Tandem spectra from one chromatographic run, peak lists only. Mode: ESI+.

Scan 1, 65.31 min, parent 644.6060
262.190	49.0
264.295	75.6
265.310	87.6
266.276	55.2
398.376	9.6
560.634	7.1
584.552	7.4
614.791	26.2
626.620	100.0
627.724	42.2

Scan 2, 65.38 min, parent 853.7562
597.577	4.7
661.774	11.4
672.760	15.4
673.753	100.0
674.802	5.3
675.799	10.4
690.917	9.3
691.741	44.9
810.686	4.5
835.742	11.3

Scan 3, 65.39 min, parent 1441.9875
446.815	23.4
747.645	22.1
756.025	51.8
790.368	22.5
813.541	86.7
814.791	38.0
1300.176	100.0
1364.241	86.2
1398.242	50.3
1425.189	43.6

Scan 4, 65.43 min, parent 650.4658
348.175	5.3
349.276	5.3
386.210	9.0
387.235	11.6
441.338	16.1
442.304	66.3
443.301	100.0
444.323	57.8
593.412	29.3
594.428	41.0

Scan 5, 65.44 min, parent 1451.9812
794.626	26.7
798.494	20.9
813.644	18.6
966.124	19.6
1327.704	19.4
1409.172	27.7
1415.315	21.6
1433.038	23.0
1434.244	100.0
1445.631	24.3

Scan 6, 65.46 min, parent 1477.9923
599.804	46.3
601.517	49.9
871.169	42.9
874.605	51.1
875.582	98.7
876.512	100.0
877.531	75.4
878.400	50.5
879.483	41.3
1460.078	46.6

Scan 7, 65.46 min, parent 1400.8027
753.355	11.8
754.357	21.5
755.355	100.0

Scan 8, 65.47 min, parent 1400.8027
753.400	24.2
754.408	32.1
755.321	100.0
756.043	3.7

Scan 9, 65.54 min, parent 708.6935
139.135	2.9
184.073	3.8
192.077	2.9
264.269	7.6
275.813	2.8
313.706	3.5
495.264	49.3
551.328	100.0
607.389	70.3
663.451	14.8

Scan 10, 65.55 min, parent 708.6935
389.254	7.3
467.345	6.6
522.653	14.8
611.696	9.2
612.513	6.7
664.509	100.0
680.630	12.2
690.819	28.0
691.569	5.9
692.474	9.8

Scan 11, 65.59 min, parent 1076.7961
346.286	39.8
602.556	15.6
630.720	100.0
648.755	77.2
793.538	23.1
808.889	17.9
1034.901	60.0
1035.981	14.4
1040.898	28.4
1058.239	33.2

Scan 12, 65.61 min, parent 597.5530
142.954	3.4
203.103	3.3
237.193	3.1
269.241	4.3
311.253	100.0
312.337	3.3
365.392	5.9
541.393	3.1
569.575	3.6
579.683	3.5

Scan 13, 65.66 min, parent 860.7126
124.999	2.6
184.073	100.0
185.076	3.5
207.997	4.0
784.340	4.0

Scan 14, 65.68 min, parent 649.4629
241.124	20.0
265.235	10.2
339.265	34.3
363.264	32.4
441.296	39.8
442.311	100.0
443.290	30.0
577.588	12.6
592.453	28.9
593.484	19.6

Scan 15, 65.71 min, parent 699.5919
153.180	2.1
269.332	4.5
357.279	50.0
375.326	17.0
385.375	2.8
429.294	100.0
430.404	2.1
681.591	53.1
682.628	2.2

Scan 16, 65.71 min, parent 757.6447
184.013	65.1
392.255	5.9
420.447	6.7
503.132	9.3
505.411	6.4
699.219	31.7
700.176	6.1
738.560	7.8
739.762	25.0
740.632	100.0

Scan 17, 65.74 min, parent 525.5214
128.872	67.0
155.081	72.0
177.096	80.7
184.074	80.2
360.722	67.7
369.089	71.8
433.665	69.1
449.066	100.0
469.124	91.1
476.775	71.9

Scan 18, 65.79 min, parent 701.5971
97.101	6.6
105.000	100.0
106.004	13.1
106.996	45.5
111.117	3.0
177.021	2.0
701.606	3.5

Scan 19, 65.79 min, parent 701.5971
357.240	16.1
358.267	35.1
359.256	42.9
376.305	8.5
377.279	13.8
429.275	27.3
430.294	63.1
431.304	100.0
682.924	7.3
683.613	80.1

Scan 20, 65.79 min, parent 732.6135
97.101	2.9
102.985	26.9
111.117	2.0
120.995	100.0
184.073	41.2
185.077	2.8
193.016	16.9

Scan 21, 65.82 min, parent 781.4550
305.287	2.2
340.068	11.5
389.381	32.2
407.416	100.0
738.563	3.7
764.154	32.3
764.961	2.0

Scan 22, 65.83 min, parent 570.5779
285.293	23.8
409.681	17.4
461.501	42.0
488.402	16.4
511.361	31.5
516.066	31.8
533.787	54.1
534.652	32.6
553.430	100.0
554.670	29.8

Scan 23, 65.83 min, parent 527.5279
232.107	28.2
282.974	26.9
286.343	25.1
369.370	47.9
386.432	100.0
401.433	24.1
455.559	75.1
469.405	52.7
481.925	28.2
491.689	54.6

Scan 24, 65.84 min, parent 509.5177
419.480	3.8
434.402	4.2
435.468	19.2
437.432	2.5
453.664	2.2
454.488	24.5
455.472	100.0
456.139	4.3

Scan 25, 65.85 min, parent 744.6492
473.371	2.1
474.354	3.2
603.481	45.0
699.585	100.0
700.695	2.3
725.719	3.3
726.676	11.6
727.609	4.5

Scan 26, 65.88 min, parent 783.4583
340.094	13.6
341.086	8.1
341.958	10.3
389.386	27.9
407.460	100.0
408.417	52.9
409.410	67.8
764.063	6.5
765.819	12.9
766.481	73.6

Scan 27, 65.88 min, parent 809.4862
270.283	19.5
365.394	19.4
394.442	21.2
628.531	25.4
629.564	94.0
630.821	17.6
631.926	38.3
647.655	100.0
790.871	29.1
791.863	27.3

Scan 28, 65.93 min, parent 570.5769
371.379	24.8
409.432	22.1
423.453	100.0
445.359	32.0
461.506	23.9
520.593	21.1
528.493	18.1
534.626	32.1
552.569	40.0
553.502	22.1

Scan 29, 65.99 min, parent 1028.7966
264.930	23.6
401.360	27.8
417.336	15.3
629.543	23.3
743.824	17.5
968.535	100.0
971.766	22.5
973.131	33.2
1009.952	66.4
1010.987	33.4

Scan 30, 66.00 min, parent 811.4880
184.047	74.3
252.309	16.4
631.659	100.0
649.402	17.0
650.230	42.2
716.036	20.9
752.548	32.2
765.819	14.7
768.730	62.8
794.253	22.0

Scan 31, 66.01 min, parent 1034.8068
408.371	4.2
426.305	2.9
445.449	3.8
627.708	100.0
850.682	3.7
878.300	5.0
938.101	3.8
977.296	3.6
1016.029	17.7
1016.973	4.7

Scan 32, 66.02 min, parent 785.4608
184.078	10.7
305.285	19.2
337.350	28.1
391.453	82.1
591.553	15.5
602.421	27.6
627.690	43.5
667.819	59.6
726.530	100.0
767.970	44.0

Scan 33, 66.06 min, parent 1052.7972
771.957	14.4
869.036	26.1
869.713	21.6
951.565	7.3
991.494	7.3
992.633	16.2
993.804	61.5
1018.087	19.1
1033.697	12.5
1052.797	100.0

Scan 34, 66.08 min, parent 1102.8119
497.239	4.6
550.318	4.5
792.863	11.1
846.914	5.9
1042.594	4.9
1043.977	5.5
1046.750	21.0
1085.138	10.5
1085.838	11.0
1102.825	100.0

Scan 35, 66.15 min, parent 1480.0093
601.562	24.5
602.578	34.4
603.657	49.4
874.785	27.3
875.575	51.3
876.577	54.7
877.555	100.0
878.597	61.8
879.480	30.8
1461.185	28.2

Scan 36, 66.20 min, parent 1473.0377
95.085	5.6
109.100	5.2
274.969	100.0
443.920	4.7
576.503	11.3
599.511	5.7
798.847	5.4
1145.675	5.1
1263.045	7.9
1297.364	19.7

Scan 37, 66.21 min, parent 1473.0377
624.876	28.5
849.597	75.7
850.624	28.3
871.688	49.2
873.571	30.7
874.537	33.7
897.558	100.0
898.528	74.6
899.505	63.0
924.717	31.3

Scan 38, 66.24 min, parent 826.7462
507.683	12.8
575.349	14.4
664.852	11.3
672.441	12.9
710.802	11.7
763.703	23.6
766.727	14.8
780.871	13.2
808.873	100.0
809.760	31.3

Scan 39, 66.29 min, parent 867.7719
486.463	11.5
686.595	13.4
687.762	91.5
689.733	22.6
705.755	100.0
767.870	12.1
785.740	7.5
807.999	9.7
847.385	21.0
849.516	16.7

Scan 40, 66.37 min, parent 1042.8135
307.299	2.5
310.310	17.8
385.273	14.3
542.564	2.7
560.576	76.5
578.586	4.3
640.541	5.0
658.552	100.0

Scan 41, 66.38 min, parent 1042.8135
416.998	2.1
560.720	3.7
578.737	4.3
635.689	8.2
658.590	100.0
918.796	2.8
1006.845	3.2
1024.903	40.4
1025.771	4.1

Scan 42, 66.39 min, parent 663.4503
95.085	6.0
97.101	3.4
109.101	5.2
121.101	2.7
135.117	2.8
191.179	3.0
383.140	10.8
439.203	47.0
495.265	100.0
551.328	13.0

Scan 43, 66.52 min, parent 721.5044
183.980	45.4
535.585	30.8
580.593	38.0
606.548	19.0
623.668	31.0
661.411	19.4
685.527	16.5
703.005	22.6
703.809	100.0
704.745	16.5

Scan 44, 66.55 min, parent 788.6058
184.047	100.0
392.290	21.0
420.347	11.0
504.366	10.2
506.303	8.1
524.458	5.6
647.649	4.1
690.657	4.4
745.672	4.1
770.766	25.0

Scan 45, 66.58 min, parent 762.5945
184.018	100.0
185.077	8.4
186.094	2.4
621.523	6.0
690.660	3.5
702.783	3.9
719.420	5.3
743.950	4.1
744.873	7.9

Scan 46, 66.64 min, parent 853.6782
516.818	10.3
579.609	29.2
671.594	14.3
673.759	24.4
691.752	12.6
712.591	11.4
756.026	12.8
807.939	13.5
817.818	19.7
835.889	100.0

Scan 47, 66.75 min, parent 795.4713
197.005	10.8
265.319	26.4
614.582	50.9
615.678	100.0
632.645	13.3
633.766	38.8
654.835	10.8
713.653	17.2
723.653	10.0
777.819	28.0

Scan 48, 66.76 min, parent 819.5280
185.086	29.0
463.368	33.2
469.509	34.1
553.208	52.1
567.380	45.4
577.546	30.7
579.788	51.3
660.782	33.6
739.673	37.3
801.731	100.0

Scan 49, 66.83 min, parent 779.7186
309.223	21.1
508.033	40.2
508.707	49.5
509.568	30.2
613.752	22.1
709.470	25.0
721.617	18.3
723.619	21.8
743.814	20.7
761.700	100.0

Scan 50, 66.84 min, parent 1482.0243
601.600	15.2
602.510	22.8
603.571	23.3
604.655	41.0
605.600	28.4
876.543	32.5
877.593	85.4
878.573	100.0
879.592	38.2
880.566	38.1

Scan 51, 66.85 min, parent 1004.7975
522.270	61.1
845.404	72.9
876.060	52.1
876.793	50.9
963.186	100.0
972.811	58.3
982.641	66.6
986.441	94.5
987.142	52.7
994.798	50.4

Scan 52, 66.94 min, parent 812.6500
184.069	16.4
445.390	13.1
628.504	30.4
633.624	42.9
650.811	13.0
673.697	16.9
755.506	13.7
771.630	14.7
795.728	100.0
796.664	21.1

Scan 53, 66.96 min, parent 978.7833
410.437	38.9
478.384	64.4
551.897	37.7
578.526	44.4
740.625	100.0
869.528	44.0
871.101	40.8
921.870	37.2
941.986	47.9
960.912	97.3

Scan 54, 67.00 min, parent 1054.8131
458.429	75.2
505.534	100.0
526.289	33.3
605.594	44.0
666.776	28.3
768.567	55.0
966.713	37.8
967.341	30.1
1007.406	72.8
1037.121	87.6

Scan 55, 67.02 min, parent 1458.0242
670.450	41.0
731.438	40.9
806.566	72.8
822.637	58.1
829.455	50.1
855.396	47.5
859.771	38.3
1070.789	40.1
1439.207	100.0
1440.307	65.2

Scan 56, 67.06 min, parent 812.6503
95.085	2.6
120.966	10.9
121.101	2.5
184.073	100.0
185.076	13.4
186.077	3.7
197.080	6.8
207.997	57.9
605.548	14.9
627.531	5.7

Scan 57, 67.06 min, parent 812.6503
530.290	16.5
630.593	20.0
631.939	33.9
632.780	100.0
634.752	23.2
650.761	26.3
753.763	27.8
776.738	18.2
785.099	17.6
795.134	20.4

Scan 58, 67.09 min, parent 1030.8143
408.974	31.9
523.151	40.5
604.853	40.4
764.705	37.9
766.841	46.1
769.876	34.3
813.667	37.7
973.831	100.0
974.781	99.5
1012.728	98.5

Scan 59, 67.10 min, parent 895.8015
497.287	77.7
508.090	63.6
527.270	44.0
567.590	57.5
613.289	40.0
614.834	31.4
639.568	38.3
836.707	33.5
877.435	69.5
878.424	100.0

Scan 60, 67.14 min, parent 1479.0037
601.640	27.5
602.551	31.2
603.527	28.7
604.645	25.6
605.655	13.4
875.549	50.4
876.510	85.8
877.526	100.0
878.518	93.1
879.528	38.9

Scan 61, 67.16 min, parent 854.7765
451.424	8.0
673.548	14.3
741.789	8.8
758.572	8.8
795.624	12.4
797.623	15.2
819.898	15.2
827.834	8.7
837.148	10.7
838.004	100.0

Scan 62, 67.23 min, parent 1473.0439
853.457	47.9
871.496	62.7
873.578	98.6
874.600	61.5
876.548	44.5
897.511	81.5
898.581	62.3
899.643	93.4
1416.087	92.6
1473.030	100.0

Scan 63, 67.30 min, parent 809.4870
246.193	78.1
480.652	63.5
540.190	52.0
629.540	91.3
646.361	60.5
679.466	71.3
685.919	57.4
690.796	54.7
711.839	100.0
791.672	83.4

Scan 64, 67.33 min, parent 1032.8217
98.984	2.6
125.000	10.2
184.073	100.0
185.077	14.5
186.077	3.5

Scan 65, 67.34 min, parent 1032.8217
471.449	43.2
551.452	32.3
686.479	25.3
749.516	23.7
825.108	27.4
847.697	39.0
936.100	38.9
1014.208	51.0
1015.050	100.0
1017.190	43.5

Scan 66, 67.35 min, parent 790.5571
120.966	2.7
125.000	2.2
164.008	6.3
184.073	100.0
185.077	18.8
186.077	6.5
627.529	2.1
649.514	12.3

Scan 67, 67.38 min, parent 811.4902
183.994	18.8
417.348	40.5
418.318	37.0
419.493	34.0
435.439	100.0
436.407	59.0
437.492	99.1
631.757	22.1
793.743	28.8
794.423	51.6

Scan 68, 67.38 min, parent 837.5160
184.073	100.0
207.997	8.6
214.224	3.7
521.257	6.0
632.573	4.0
653.546	6.4
761.509	11.0
761.890	3.8
773.540	32.7
777.230	4.6

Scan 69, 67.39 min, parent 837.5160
652.560	27.6
653.673	47.7
675.738	33.6
779.627	100.0
791.461	42.7
792.643	23.8
794.524	54.2
795.603	49.3
819.908	56.8
820.801	85.7

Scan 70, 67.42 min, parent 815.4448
120.966	8.6
164.008	7.3
184.073	100.0
185.076	7.8
558.122	4.2
636.631	4.4
652.540	9.2
674.515	22.0
679.720	5.3
815.448	79.3

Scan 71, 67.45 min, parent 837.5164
413.207	35.6
553.289	24.9
587.703	55.9
630.756	80.1
652.580	100.0
657.638	19.3
778.649	24.0
794.605	31.0
800.812	29.8
819.865	62.7

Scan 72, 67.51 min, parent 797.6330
95.086	3.9
109.101	4.3
121.101	2.9
123.117	3.8
149.132	3.4
197.081	81.9
198.084	34.6
199.086	7.9
766.615	4.1
797.634	100.0

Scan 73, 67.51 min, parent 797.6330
197.067	25.3
198.151	8.1
491.380	4.0
565.514	5.2
579.421	3.8
715.545	3.9
765.690	4.3
766.679	4.1
779.741	14.5
797.625	100.0

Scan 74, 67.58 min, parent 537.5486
223.976	8.5
281.300	6.3
315.283	6.5
363.373	6.6
447.493	10.5
465.544	9.6
481.344	6.5
482.526	23.2
483.564	100.0
519.519	9.0

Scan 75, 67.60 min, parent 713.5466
197.085	100.0
237.099	9.8
439.390	10.7
503.525	14.9
517.568	20.3
529.539	13.5
631.538	10.4
681.692	11.5
695.670	30.3
696.645	26.2

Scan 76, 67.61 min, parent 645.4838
197.026	100.0
237.064	8.7
435.423	11.6
449.421	16.6
461.400	12.3
521.455	7.6
535.420	13.7
563.468	8.2
613.601	25.0
627.666	20.3

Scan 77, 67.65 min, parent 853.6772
283.174	32.0
361.696	36.1
409.453	29.5
529.482	33.8
550.483	34.3
697.637	30.2
793.906	24.2
817.706	28.3
824.881	26.9
836.141	100.0

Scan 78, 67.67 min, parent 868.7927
612.757	24.6
652.666	17.1
714.757	15.7
758.904	20.5
784.943	18.1
809.877	25.4
832.850	21.1
850.997	100.0
851.914	39.2
859.204	17.1

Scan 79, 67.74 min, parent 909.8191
626.177	21.9
650.683	20.1
768.957	19.5
822.894	20.1
874.550	30.4
881.259	100.0
882.001	41.8
891.605	26.9
892.506	54.5
893.870	30.2

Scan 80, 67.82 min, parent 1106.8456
524.587	20.6
526.237	29.6
616.748	49.2
802.726	26.8
820.737	100.0
923.867	36.7
1047.183	46.5
1047.893	65.3
1050.928	31.0
1088.931	23.8

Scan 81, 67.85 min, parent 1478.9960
601.537	38.3
602.543	14.7
603.534	40.1
604.528	17.4
851.521	13.9
875.494	99.9
876.534	49.8
877.496	100.0
878.522	46.2
901.490	20.9

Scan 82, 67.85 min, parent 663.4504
383.140	14.7
439.203	53.9
495.264	100.0
551.327	12.0

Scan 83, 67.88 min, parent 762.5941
184.019	100.0
185.013	7.7
186.038	3.6
719.500	2.5
743.650	2.9
744.825	3.9
745.717	3.7

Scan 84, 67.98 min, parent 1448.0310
823.779	45.5
849.625	78.1
850.613	65.0
851.622	40.3
871.569	81.2
872.581	100.0
873.490	41.7
874.593	64.9
900.483	83.4
1430.262	52.5

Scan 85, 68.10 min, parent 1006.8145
588.627	49.1
604.701	46.8
616.654	100.0
634.618	25.9
768.668	48.8
950.726	18.2
951.846	24.1
965.280	18.0
987.950	60.2
989.092	39.5

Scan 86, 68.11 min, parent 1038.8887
313.277	47.1
339.343	43.2
341.303	12.0
577.567	100.0
603.737	11.8
975.852	28.8
1002.952	12.1
1003.870	23.2
1020.512	22.6
1021.154	17.3

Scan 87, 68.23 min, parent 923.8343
347.114	15.0
395.426	12.6
486.513	13.1
568.537	13.0
649.606	100.0
650.555	26.9
867.908	13.6
881.912	17.7
905.889	65.6
906.958	33.3

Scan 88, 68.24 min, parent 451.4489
359.353	4.4
361.419	3.0
377.385	17.3
379.287	4.7
397.401	100.0

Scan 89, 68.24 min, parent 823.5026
95.085	57.0
96.111	28.7
123.117	48.2
136.107	28.0
184.073	100.0
210.840	28.7
323.654	28.9
340.004	69.4

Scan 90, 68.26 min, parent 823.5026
449.151	23.9
567.345	18.7
595.580	13.0
599.502	11.7
625.692	20.7
641.608	14.0
642.653	13.6
643.790	13.5
805.641	100.0
806.413	23.5

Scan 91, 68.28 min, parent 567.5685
209.204	5.0
429.354	5.2
493.374	8.3
495.442	62.6
507.404	7.1
511.338	20.5
522.221	4.6
549.551	100.0
550.423	8.7
567.576	55.6

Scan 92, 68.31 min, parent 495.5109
285.264	39.0
299.261	37.5
313.272	48.2
327.279	48.7
341.312	51.7
355.419	58.8
369.386	42.0
383.428	43.6
397.458	42.3
439.224	100.0

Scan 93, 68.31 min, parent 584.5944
194.174	9.7
201.990	9.8
206.073	10.5
220.088	100.0
256.920	10.1
326.813	10.1
336.984	9.9
432.455	29.0
495.250	10.5
499.842	9.6

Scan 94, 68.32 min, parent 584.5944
229.270	41.7
264.094	33.9
277.261	33.9
412.343	30.7
432.434	89.9
504.372	39.7
524.529	45.4
550.241	50.5
566.474	100.0
567.548	66.3

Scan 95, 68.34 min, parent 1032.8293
504.454	39.8
634.650	24.7
748.563	26.3
768.686	90.1
776.738	41.4
794.628	39.6
849.903	32.9
972.841	100.0
973.956	29.4
1014.801	45.1

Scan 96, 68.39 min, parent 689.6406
247.212	21.8
265.214	100.0
321.219	24.4
333.332	17.7
351.349	24.6
425.420	48.8
615.743	21.7
670.889	17.1
671.701	36.2
672.701	13.9

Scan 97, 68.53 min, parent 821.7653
95.086	26.9
104.861	24.2
111.029	19.9
137.145	23.3
184.072	100.0
253.770	23.5
264.007	26.9
580.068	23.8
785.706	61.0
821.756	69.3

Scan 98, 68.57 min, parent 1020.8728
95.085	2.6
252.268	15.2
264.268	100.0
266.284	2.2
282.279	10.3
356.351	2.9
590.586	2.2
602.586	10.2
604.601	6.1
620.596	2.9

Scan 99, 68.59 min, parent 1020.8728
264.194	11.7
356.393	2.4
590.695	4.0
602.593	100.0
603.466	3.0
604.631	13.5
620.613	39.9
630.644	8.9
648.687	3.4
1003.047	3.5

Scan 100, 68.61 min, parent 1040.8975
184.072	49.1
246.102	25.0
289.703	29.1
339.017	21.4
349.156	24.8
398.294	27.0
529.191	22.6
706.398	25.2
1040.889	100.0

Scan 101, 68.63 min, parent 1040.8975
633.640	15.6
656.594	28.8
857.935	30.4
963.936	15.8
978.077	28.3
980.813	18.9
981.911	31.1
1004.993	17.4
1022.447	29.4
1023.112	100.0

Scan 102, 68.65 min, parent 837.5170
340.021	13.2
341.080	2.8
446.504	53.4
464.500	100.0
653.712	14.3
761.611	12.8
773.609	3.4
791.645	15.9
820.895	8.5
821.633	21.5

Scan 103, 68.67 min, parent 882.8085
113.855	23.6
153.097	24.5
184.073	58.3
207.997	58.6
278.794	23.8
278.940	41.9
319.215	22.1
447.953	21.7
507.511	23.5
795.483	100.0

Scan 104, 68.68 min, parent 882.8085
486.663	17.8
689.709	34.4
741.640	23.4
784.615	29.0
795.500	31.3
823.295	22.3
863.881	42.0
864.871	100.0
866.568	20.1
874.190	32.7

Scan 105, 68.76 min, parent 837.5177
340.028	10.7
445.440	56.5
446.126	2.2
463.447	100.0
652.576	5.8
820.354	17.9

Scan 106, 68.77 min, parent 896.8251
459.831	18.3
569.522	32.0
578.416	25.2
640.643	23.9
703.696	21.4
713.774	34.3
836.509	20.5
853.644	28.8
860.037	26.2
878.741	100.0

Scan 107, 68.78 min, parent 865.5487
454.527	18.0
459.332	21.0
540.888	23.6
550.480	19.7
612.862	19.2
697.423	18.1
750.812	26.1
807.885	33.5
846.823	31.4
848.064	100.0

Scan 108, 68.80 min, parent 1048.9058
264.210	40.2
602.708	45.0
603.641	86.4
604.690	79.0
622.852	34.4
630.696	42.8
631.850	56.5
632.770	67.4
1012.734	34.1
1031.057	100.0

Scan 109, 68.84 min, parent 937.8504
356.162	17.7
613.830	17.5
655.549	23.2
685.452	58.0
879.230	22.4
881.131	21.1
908.900	100.0
918.903	21.8
919.876	82.4
920.881	27.9

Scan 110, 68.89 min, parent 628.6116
264.196	12.4
341.273	21.4
342.321	22.3
452.427	7.2
453.440	11.8
545.482	49.3
546.457	30.7
610.466	13.5
611.515	100.0
612.529	72.9

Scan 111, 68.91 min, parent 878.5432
265.179	30.8
604.565	100.0
754.760	31.6
759.115	49.5
789.083	27.6
860.955	36.2
862.886	41.9
869.708	34.6
871.960	25.4
876.627	44.2

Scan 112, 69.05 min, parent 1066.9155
451.698	12.4
925.702	11.2
994.411	12.5
1003.916	15.9
1005.165	33.6
1006.915	18.1
1008.008	19.6
1031.261	13.4
1049.132	100.0
1049.962	10.4

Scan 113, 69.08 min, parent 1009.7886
783.938	14.0
827.323	17.2
952.244	13.3
967.981	14.0
970.985	16.3
973.878	17.3
979.706	25.8
991.093	100.0
992.123	91.5
992.730	19.2

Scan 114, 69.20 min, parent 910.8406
283.012	16.4
479.410	18.1
650.563	100.0
770.203	27.8
839.947	14.2
851.869	20.4
877.982	19.9
882.887	12.5
892.923	58.9
893.797	15.6

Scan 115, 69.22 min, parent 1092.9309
630.783	41.3
648.625	25.1
950.950	35.9
1005.396	33.1
1032.992	25.1
1050.524	27.1
1057.227	37.8
1074.358	53.8
1075.027	100.0
1076.073	29.5

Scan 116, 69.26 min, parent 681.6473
424.483	15.0
583.616	12.5
621.683	8.8
623.499	8.3
625.463	42.2
636.495	9.4
663.683	70.7
664.770	29.1
672.896	7.6
681.640	100.0

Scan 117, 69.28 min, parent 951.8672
621.499	38.7
622.552	100.0
623.599	55.9
646.574	55.2
647.632	42.2
671.547	34.9
672.674	27.4
694.566	37.3
695.639	47.4
933.975	22.1

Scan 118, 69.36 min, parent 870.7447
523.490	23.1
524.583	35.9
525.490	39.9
573.575	35.8
575.590	10.3
597.547	16.0
599.527	14.5
835.718	14.6
852.929	48.6
853.712	100.0

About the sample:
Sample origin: Mus musculus
Instrument: LTQ Orbitrap Velos
Method: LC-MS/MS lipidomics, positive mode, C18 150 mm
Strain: C57BL/6J
Time: 6 days
Treatment: wild-type West Nile virus
Extract: MPLEx chloroform/methanol, lipid phase
Material: brain cortex
Dataset: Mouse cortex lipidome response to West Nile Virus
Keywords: omics, lipidomics, WNV
Accession: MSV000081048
